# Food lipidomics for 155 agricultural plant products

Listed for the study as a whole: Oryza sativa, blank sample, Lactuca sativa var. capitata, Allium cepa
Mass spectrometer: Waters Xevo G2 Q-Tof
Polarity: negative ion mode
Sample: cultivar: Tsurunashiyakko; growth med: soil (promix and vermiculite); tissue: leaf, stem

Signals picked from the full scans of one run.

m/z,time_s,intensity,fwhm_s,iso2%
1104.717,383,3.5e2,3,-
158.977,384,4.9e2,2,-
869.624,384,2.4e2,1,-
603.537,384,2.4e2,2,-
485.300,384,5.6e2,3,-
840.579,384,4.8e2,2,-
1439.910,384,4.0e2,8,-
673.489,384,3.6e2,4,-
762.603,384,3.4e2,2,-
1103.749,384,2.6e2,2,-
523.516,385,6.0e2,2,-
937.534,385,6.0e2,4,-
768.675,385,3.5e2,3,-
790.629,385,6.1e2,5,-
695.476,385,4.9e2,2,-
219.845,386,4.2e2,4,-
322.718,386,4.0e2,3,-
929.668,386,2.2e2,4,-
777.683,386,5.0e2,3,-
692.438,386,4.7e2,7,-
778.670,386,5.3e2,2,-
123.057,386,3.0e2,3,-
885.669,386,2.5e2,3,-
157.929,386,2.3e2,2,-
696.467,387,2.1e2,2,-
195.813,387,5.8e2,2,-
939.528,387,4.9e2,1,-
1127.776,387,3.3e2,3,-
162.839,387,2.5e2,1,-
697.486,387,2.1e2,1,-
221.841,387,5.9e2,1,-
485.281,387,3.7e2,4,-
886.672,387,4.4e2,2,-
869.607,387,3.7e2,1,-
776.709,387,2.9e2,3,-
136.054,387,2.8e2,1,-
137.016,387,2.7e2,2,-
691.432,388,7.9e2,7,-
142.886,388,5.7e2,2,-
927.664,388,2.4e2,2,-
852.655,388,6.1e2,2,-
873.683,388,3.1e2,2,-
672.478,388,2.7e2,2,-
1127.797,388,2.2e2,3,-
182.836,388,2.2e2,2,-
937.720,388,2.0e2,2,-
898.649,388,6.7e2,2,-
187.944,388,2.4e2,2,-
917.666,388,2.2e2,5,-
729.632,388,2.7e2,1,-
691.439,389,7.7e2,7,-
938.550,389,6.8e2,2,-
951.508,389,2.4e2,2,-
764.612,389,5.6e2,5,-
696.470,389,3.6e2,1,-
922.680,389,2.2e2,3,-
549.531,389,5.0e2,5,-
219.849,389,3.8e2,4,-
876.669,389,3.0e2,3,-
672.467,390,5.8e2,3,-
974.617,391,4.5e2,2,-
870.609,391,6.5e2,2,-
613.520,391,5.8e2,4,-
550.539,391,2.9e2,2,-
881.689,391,2.7e2,3,-
845.710,391,7.5e2,4,-
877.675,391,2.1e2,2,-
952.631,392,5.4e2,5,-
868.623,392,4.8e2,4,-
127.054,392,1.9e2,1,-
673.479,392,4.5e2,2,-
866.690,392,4.2e2,2,-
922.641,392,3.6e2,2,-
738.667,392,2.4e2,2,-
1129.731,392,2.4e2,3,-
187.942,392,2.2e2,1,-
908.709,392,3.7e2,2,-
846.698,392,2.8e2,4,-
912.638,392,2.5e2,2,-
1417.927,392,2.5e2,2,-
1439.914,392,2.5e2,2,-
199.807,392,3.5e2,6,-
533.497,393,2.6e2,2,-
221.847,393,2.6e2,2,-
938.533,393,5.3e2,2,-
953.643,393,3.0e2,6,-
157.932,393,2.1e2,2,-
588.505,393,3.6e2,3,-
134.034,394,2.8e2,2,-
159.979,394,2.3e2,2,-
763.602,394,2.0e2,2,-
847.731,394,4.2e2,3,-
123.055,394,3.4e2,2,-
124.056,394,3.0e2,2,-
673.492,394,2.5e2,3,-
922.661,394,2.3e2,3,-
885.676,394,2.8e2,2,-
939.646,394,2.2e2,1,-
791.424,394,2.0e2,2,-
1442.945,394,7.9e2,2,-
